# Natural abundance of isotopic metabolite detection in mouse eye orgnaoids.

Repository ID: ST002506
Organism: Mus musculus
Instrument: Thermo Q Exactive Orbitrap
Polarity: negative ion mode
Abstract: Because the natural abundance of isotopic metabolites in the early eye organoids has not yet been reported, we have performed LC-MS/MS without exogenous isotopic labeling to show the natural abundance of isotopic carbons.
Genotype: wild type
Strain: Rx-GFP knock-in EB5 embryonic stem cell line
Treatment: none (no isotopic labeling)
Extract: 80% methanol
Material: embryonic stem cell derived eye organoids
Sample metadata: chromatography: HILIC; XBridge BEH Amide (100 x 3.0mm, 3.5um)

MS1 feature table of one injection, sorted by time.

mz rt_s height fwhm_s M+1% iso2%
135.0505 686 9.5e4 32 - -
723.9736 686 8.9e4 8 - -
118.0760 686 8.8e4 52 - -
65.0144 690 6.3e5 510 - -
159.0764 690 7.7e4 18 - -
764.9765 690 7.2e4 13 - -
141.0353 691 3.4e5 71 - -
189.0516 691 1.1e5 15 - -
211.0589 691 7.3e4 19 - -
526.9873 693 1.4e5 19 - -
362.0812 693 1.3e5 44 - -
458.0994 693 1.2e5 44 - -
418.0402 693 1.1e5 90 - -
514.0467 693 9.3e4 47 - -
122.0328 693 9.1e4 39 - -
209.9994 693 6.9e4 13 - -
121.0507 693 5.7e4 11 - -
745.0519 695 1.1e5 53 - -
240.9918 695 9.2e4 15 - -
694.0079 695 8.6e4 13 - -
616.5004 695 8.3e4 15 - -
104.0544 695 5.8e4 11 - -
596.0518 695 5.3e4 16 - -
140.9729 696 9.3e5 10 - -
89.0223 696 7.8e5 37 - -
130.0822 696 2.1e5 15 - -
181.0717 696 1.1e5 110 - -
209.0761 696 5.4e4 16 - -
140.9951 698 1.6e5 11 - -
116.0673 698 1.4e5 52 - -
132.9463 698 1.3e5 15 - -
838.0513 698 1.2e5 61 - -
88.9373 698 1.0e5 18 - -
132.0667 698 9.0e4 27 - -
210.0383 698 6.8e4 19 - -
611.0444 698 4.7e4 8 - -
116.0626 699 1.9e5 15 - -
145.0793 699 9.9e4 10 - -
608.9907 699 9.2e4 74 - -
646.0828 699 9.0e4 27 - -
364.9793 699 8.1e4 50 - -
247.1200 699 6.3e4 13 - -
387.2281 699 6.1e4 11 - -
141.0609 701 9.2e5 21 - -
172.0980 701 1.4e5 77 - -
305.1635 703 7.8e4 34 - -
416.0528 703 7.8e4 58 - -
191.0562 703 6.4e4 15 - -
124.0015 704 3.7e5 47 - -
500.9768 704 2.6e5 68 - -
418.9741 704 2.2e5 66 - -
130.0824 704 2.2e5 24 - -
468.9944 704 1.2e5 36 - -
336.9712 704 1.1e5 50 - -
203.0231 704 9.0e4 21 - -
852.9582 704 8.4e4 23 - -
127.9965 706 9.3e5 255 - -
499.0392 706 4.7e5 76 - -
581.0436 706 2.8e5 74 - -
142.0224 706 2.4e5 44 - -
305.0412 706 2.4e5 71 - -
362.9815 706 2.3e5 52 - -
256.0405 706 1.9e5 58 - -
336.0369 706 1.3e5 76 - -
144.0244 706 1.3e5 94 - -
374.0142 706 1.3e5 44 - -
282.9574 706 1.3e5 47 - -
269.0437 706 9.6e4 68 - -
113.0487 706 9.0e4 65 - -
132.0762 706 8.8e4 23 - -
791.9874 706 8.6e4 11 - -
90.0310 706 7.6e4 24 - -
636.0471 706 7.1e4 21 - -
140.9975 707 3.3e5 52 - -
140.8425 707 2.9e5 26 - -
343.0016 707 1.4e5 21 - -
420.0471 707 1.4e5 29 - -
529.0372 707 1.1e5 52 - -
445.0528 707 9.6e4 13 - -
223.3703 707 7.4e4 16 - -
813.0203 709 6.0e5 66 - -
582.9813 709 3.9e5 92 25 -
239.0164 709 2.9e5 19 - -
260.9984 709 1.9e5 23 - -
846.0384 709 1.0e5 47 - -
825.0005 709 8.5e4 11 - -
386.8226 709 6.2e4 13 - -
569.0082 711 2.3e5 87 - -
487.0021 711 2.2e5 45 - -
425.0053 711 1.1e5 16 - -
837.9872 711 1.1e5 31 - -
334.0497 711 1.0e5 98 - -
148.0614 712 6.4e5 687 - -
165.0782 712 4.1e5 147 - -
305.0086 712 1.8e5 27 - -
537.0157 712 1.5e5 53 - -
433.0113 712 1.4e5 55 - -
619.0220 712 1.1e5 36 - -
171.0466 712 9.0e4 31 - -
282.9753 712 7.5e4 37 - -
233.0867 712 5.1e4 15 - -
141.1932 714 7.1e5 6 - -
140.8396 714 4.7e5 15 - -
373.0110 714 2.6e5 165 - -
178.9726 714 2.2e5 50 - -
663.0478 714 1.7e5 55 - -
304.8802 714 9.4e4 45 - -
305.1686 714 8.2e4 32 - -
576.9993 714 6.9e4 18 - -
60.0178 714 6.3e4 15 - -
666.9845 714 6.3e4 27 - -
128.0046 716 7.5e5 168 - -
266.1442 716 7.2e5 594 - -
141.0259 716 5.1e5 92 - -
90.0475 716 2.4e5 24 - -
217.1651 716 2.3e5 201 - -
130.0823 716 2.1e5 13 - -
114.0655 716 1.8e5 47 - -
336.2228 716 1.5e5 29 - -
294.1757 716 1.5e5 133 - -
148.0799 716 1.4e5 39 - -
895.0250 716 1.4e5 39 - -
145.0793 716 1.3e5 44 - -
304.9996 716 1.1e5 52 - -
222.9306 716 1.1e5 92 - -
177.1250 716 8.7e4 53 - -
126.0666 716 7.5e4 15 - -
679.0228 716 6.0e4 10 - -
136.0518 717 1.9e5 202 - -
135.0677 717 1.7e5 63 - -
210.0077 717 1.3e5 58 - -
776.5151 717 1.3e5 35 - -
180.0666 717 9.2e4 15 - -
116.0457 717 8.1e4 66 - -
117.0687 717 7.6e4 69 - -
165.0750 717 6.7e4 13 - -
141.0309 719 1.9e5 61 - -
83.0253 719 1.2e5 69 - -
364.9614 719 1.1e5 44 - -
659.0045 719 9.0e4 37 - -
199.0780 719 8.7e4 71 - -
165.0668 719 8.4e4 31 - -
275.0121 719 6.7e4 18 - -
764.0328 719 6.5e4 15 - -
115.0764 719 6.3e4 18 - -
199.1702 719 5.8e4 13 - -
141.0627 720 8.8e5 21 - -
89.0475 720 3.5e5 27 - -
89.0348 720 1.3e5 27 - -
95.0258 720 9.9e4 52 - -
699.0043 720 9.6e4 19 - -
223.1108 720 9.4e4 63 - -
116.1052 720 7.6e4 81 - -
756.0458 720 6.6e4 31 - -
97.0416 720 5.9e4 8 - -
718.0497 720 5.8e4 8 - -
186.1135 720 5.0e4 11 - -
140.9729 722 8.8e5 10 - -
89.0277 722 6.1e5 32 - -
96.9705 722 3.7e5 47 - -
130.0922 722 2.6e5 34 - -
141.0371 722 2.3e5 34 - -
116.0627 722 1.9e5 31 - -
159.0766 722 1.0e5 34 - -
176.0442 722 9.4e4 11 - -
823.0144 722 9.3e4 32 - -
88.9373 722 8.8e4 13 - -
240.9919 722 8.6e4 50 - -
136.0404 722 7.4e4 19 - -
101.0614 722 7.1e4 16 - -
674.9778 722 6.0e4 18 - -
118.0297 724 8.1e4 42 - -
203.0232 724 7.8e4 15 - -
141.0531 724 6.6e4 15 - -
92.0380 724 6.6e4 13 - -
131.0350 725 8.9e4 6 - -
132.0763 725 8.6e4 81 - -
446.9641 725 7.5e4 37 - -
79.4519 725 6.4e4 15 - -
140.9709 727 7.7e5 13 - -
132.9463 727 1.1e5 37 - -
136.0343 727 9.1e4 32 - -
146.9830 727 9.0e4 16 - -
133.0601 727 6.6e4 13 - -
149.0650 727 6.1e4 27 - -
141.0358 728 4.7e5 16 - -
140.9991 728 3.8e5 11 - -
444.9851 728 2.0e5 52 - -
814.0232 728 1.6e5 47 - -
694.0086 728 1.5e5 50 - -
770.9528 728 1.4e5 87 - -
130.1273 728 1.3e5 44 - -
586.9750 728 1.2e5 10 - -
755.9823 728 1.2e5 39 - -
515.0135 728 1.1e5 68 - -
606.9421 728 1.1e5 55 - -
260.9756 728 1.1e5 52 - -
351.0075 728 1.0e5 98 - -
576.9993 728 1.0e5 24 - -
540.1015 728 1.0e5 16 - -
305.1638 728 1.0e5 53 - -
873.9919 728 1.0e5 15 - -
591.9716 728 8.2e4 37 - -
602.9775 728 8.2e4 29 - -
304.8775 728 8.1e4 11 - -
222.9289 728 6.8e4 11 - -
387.2302 728 6.8e4 11 - -
781.0089 728 6.2e4 6 - -
253.2171 728 5.2e4 8 - -
442.9925 730 3.8e5 140 - -
142.0224 730 2.6e5 45 - -
508.9638 730 2.4e5 107 - -
130.0508 730 2.0e5 61 - -
861.0023 730 7.9e4 10 - -
728.0251 730 7.7e4 13 - -
129.0771 730 5.4e4 13 - -
202.0260 730 4.8e4 11 - -
387.0001 732 1.7e5 11 - -
281.2485 732 1.1e5 27 - -
120.0167 732 6.6e4 15 - -
624.4866 733 8.8e4 23 - -
211.0588 733 5.9e4 10 - -
121.0507 733 5.6e4 32 - -
74.0248 735 6.2e5 13 - -
787.9941 735 2.6e5 60 - -
256.2365 735 8.2e4 18 - -
422.0536 735 7.1e4 21 - -
239.9971 735 6.7e4 15 - -
89.0223 737 5.9e5 42 - -
140.9998 737 2.7e5 5 - -
89.0480 737 2.2e5 15 - -
635.9652 737 1.3e5 11 - -
89.0024 738 3.3e5 61 - -
130.0823 738 2.5e5 40 - -
94.9257 738 1.3e5 15 - -
706.4916 738 1.2e5 10 - -
130.1281 738 8.0e4 13 - -
227.2017 738 6.5e4 19 - -
285.1816 738 6.2e4 13 - -
275.0123 738 5.1e4 10 - -
664.9853 740 4.9e5 132 - -
688.9484 740 1.2e5 66 - -
304.8811 740 9.0e4 18 - -
278.0616 740 7.0e4 8 - -
114.0196 740 6.9e4 45 - -
115.0764 740 6.2e4 21 - -
74.0248 741 6.6e5 68 - -
141.0291 741 2.5e5 87 - -
130.0920 741 2.2e5 73 - -
336.9712 741 1.1e5 32 - -
594.9907 743 1.2e5 27 - -
456.0168 743 8.5e4 63 - -
815.0219 743 7.5e4 65 - -
170.1020 743 6.0e4 15 - -
179.0940 743 5.0e4 11 - -
500.0426 745 1.1e5 27 - -
351.9937 745 7.2e4 10 - -
85.0299 745 6.6e4 34 - -
643.9800 745 6.3e4 15 - -
78.9592 745 6.1e4 13 - -
590.9684 746 4.6e5 119 - -
568.0105 746 4.5e5 115 - -
754.9800 746 4.5e5 145 - -
828.9951 746 3.0e5 53 - -
278.9863 746 1.9e5 76 - -
735.0098 746 1.5e5 63 - -
713.9758 746 1.2e5 84 - -
862.5141 746 1.1e5 18 - -
223.0345 746 9.9e4 34 57 -
79.4513 746 7.0e4 29 - -
735.5108 746 6.8e4 27 - -
209.9993 746 6.1e4 16 - -
514.0462 746 5.2e4 11 - -
300.0007 748 3.9e5 13 - -
141.0343 748 3.4e5 18 17 -
310.9915 748 1.8e5 11 - -
364.0263 748 1.7e5 13 - -
155.0327 748 1.4e5 205 - -
686.5236 748 9.2e4 29 - -
788.9967 748 8.9e4 40 - -
137.0833 748 6.9e4 19 - -
881.0576 748 5.5e4 13 - -
259.0224 749 2.4e5 27 - -
82.0034 749 2.0e5 65 - -
846.0373 749 1.1e5 15 - -
852.9584 749 1.1e5 77 - -
550.0130 749 1.1e5 10 - -
632.0198 749 7.6e4 8 - -
320.0623 751 3.3e5 15 - -
90.0476 751 2.4e5 21 - -
141.0387 751 1.2e5 13 - -
468.0113 751 1.1e5 13 - -
302.0516 751 1.1e5 10 - -
95.0258 751 8.6e4 24 - -
129.0772 751 8.2e4 21 - -
247.1200 751 6.8e4 15 - -
113.0243 751 6.0e4 18 - -
677.4699 751 5.6e4 10 - -
342.0445 753 5.4e5 13 - -
424.0475 753 1.4e5 11 - -
289.0099 753 1.1e5 15 - -
140.6665 753 1.1e5 178 - -
304.9995 753 1.0e5 27 - -
130.0689 753 8.6e4 23 - -
140.9735 754 6.1e5 13 - -
130.0926 754 2.0e5 8 - -
130.0823 754 1.7e5 18 - -
140.9814 754 8.6e4 45 - -
113.0486 754 7.4e4 16 - -
132.0668 754 6.6e4 8 - -
665.4875 758 1.2e5 60 - -
116.0759 758 1.1e5 19 - -
624.4863 758 1.1e5 34 - -
141.1064 759 7.8e4 24 - -
210.0385 759 5.2e4 18 - -
118.9694 761 3.7e5 16 - -
524.9951 761 3.1e5 111 - -
426.9615 761 1.3e5 11 - -
881.9775 761 1.1e5 6 - -
756.0464 761 9.1e4 13 - -
591.9720 761 8.0e4 15 - -
636.0463 761 7.0e4 21 - -
278.0618 761 6.4e4 10 - -
672.9724 762 5.4e5 121 - -
92.9287 762 2.9e5 8 - -
717.9693 762 1.8e5 31 - -
799.9730 762 1.7e5 31 - -
94.9258 762 1.5e5 10 - -
141.0307 762 1.2e5 11 - -
159.0768 762 5.9e4 10 - -
679.0232 762 5.6e4 23 - -
191.0196 764 4.2e5 24 - -
623.9851 764 2.9e5 36 - -
90.0476 764 2.1e5 29 - -
733.0179 764 2.1e5 18 - -
817.0121 764 2.0e5 13 - -
665.9883 764 1.7e5 18 - -
635.9651 764 1.5e5 37 - -
132.9463 764 1.4e5 19 - -
606.9990 764 1.1e5 24 - -
817.5161 764 9.3e4 39 - -
203.0232 764 8.5e4 29 - -
376.9955 764 8.3e4 16 - -
240.0804 764 7.6e4 36 - -
458.9988 764 6.8e4 11 - -
797.5494 764 5.9e4 24 - -
305.0514 764 5.7e4 24 - -
746.9901 766 4.9e5 34 - -
305.0395 766 2.6e5 136 - -
116.0626 766 2.0e5 19 - -
130.0821 766 1.8e5 27 - -
747.4908 766 9.4e4 53 - -
710.4844 766 9.3e4 40 - -
304.8786 766 8.8e4 32 - -
144.1030 766 8.8e4 15 - -
170.1020 767 8.2e4 16 - -
604.0145 767 7.4e4 15 - -
106.0414 767 6.4e4 11 - -
140.8394 769 4.0e5 13 - -
836.9851 769 4.0e5 92 26 -
294.9921 769 1.9e5 16 - -
141.0657 769 1.3e5 37 - -
576.9991 769 1.0e5 23 - -
273.0100 769 9.0e4 13 - -
619.0226 769 8.5e4 36 - -
336.0369 769 8.4e4 11 - -
136.0342 769 7.9e4 29 - -
202.0260 769 6.5e4 13 - -
165.0781 770 3.9e5 53 - -
140.9978 770 2.6e5 19 - -
631.9702 770 1.2e5 15 - -
669.4815 770 1.0e5 23 - -
712.9655 770 1.0e5 23 - -
234.0980 770 7.5e4 21 - -
126.0669 770 6.3e4 16 - -
135.0506 772 9.5e4 42 - -
129.0771 772 6.2e4 18 - -
608.9898 772 5.7e4 15 - -
116.0626 774 1.6e5 15 - -
146.9832 774 7.5e4 27 - -
141.0356 775 4.2e5 32 - -
94.9258 775 1.5e5 11 - -
795.9800 775 7.7e4 39 - -
851.0359 775 6.3e4 13 - -
99.0467 775 5.6e4 19 - -
141.1931 777 6.2e5 42 - -
360.9895 777 3.6e5 105 - -
130.2435 777 8.5e4 52 - -
143.0345 777 7.4e4 11 - -
254.0337 777 7.4e4 39 - -
243.0417 777 7.3e4 16 - -
256.2362 777 7.2e4 27 - -
305.0463 778 1.0e5 24 - -
223.0344 778 1.0e5 24 62 -
584.0536 778 5.3e4 13 - -
89.0480 780 2.3e5 16 - -
117.0687 780 9.6e4 26 - -
747.9918 782 1.5e5 56 - -
788.4952 782 1.3e5 63 - -
583.9833 782 9.5e4 36 - -
